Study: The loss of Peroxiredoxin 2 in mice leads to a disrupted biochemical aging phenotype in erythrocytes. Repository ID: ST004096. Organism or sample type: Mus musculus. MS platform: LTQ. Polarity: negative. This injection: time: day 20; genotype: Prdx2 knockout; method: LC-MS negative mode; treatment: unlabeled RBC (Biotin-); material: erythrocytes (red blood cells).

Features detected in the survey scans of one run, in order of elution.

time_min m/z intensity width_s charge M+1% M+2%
4.55 266.7 1.7e3 5 - - -
4.55 475.4 1.7e3 2 - - -
4.55 302.3 1.5e3 6 - - -
4.55 534.1 1.1e3 7 - - -
4.55 432.0 1.0e3 6 - - -
4.56 341.2 2.2e3 3 - - -
4.56 546.1 2.0e3 5 - - -
4.56 373.0 1.8e3 10 - - -
4.56 378.7 1.5e3 5 - - -
4.56 417.0 1.4e3 3 - - -
4.56 700.5 1.3e3 6 - - -
4.56 618.6 1.1e3 4 - - -
4.56 343.5 1.1e3 4 - - -
4.56 382.1 1.0e3 4 - - -
4.56 674.5 9.7e2 3 - - -
4.57 468.8 2.2e3 4 - - -
4.57 512.9 1.2e3 3 - - -
4.57 523.8 1.1e3 4 - - -
4.57 432.8 1.1e3 5 - - -
4.58 174.3 9.9e3 2 - - -
4.58 407.3 9.3e3 2 1 25 13
4.58 578.0 4.3e3 5 1 34 -
4.58 515.4 2.3e3 2 - - -
4.58 301.1 1.9e3 3 - - -
4.58 396.7 1.7e3 7 - - -
4.58 343.9 1.2e3 6 - - -
4.58 439.4 1.1e3 6 - - -
4.58 704.2 1.1e3 3 - - -
4.58 688.5 1.0e3 4 - - -
4.58 303.9 9.6e2 3 - - -
4.58 514.4 4.2e3 3 - - -
4.58 275.0 2.0e3 7 1 26 -
4.58 516.3 1.7e3 2 - - -
4.58 705.1 1.4e3 3 1 61 -
4.58 370.9 1.2e3 5 - - -
4.58 342.5 1.2e3 3 - - -
4.58 357.6 1.1e3 4 - - -
4.58 441.6 1.1e3 5 - - -
4.58 352.4 1.0e3 7 - - -
4.58 463.8 1.0e3 3 - - -
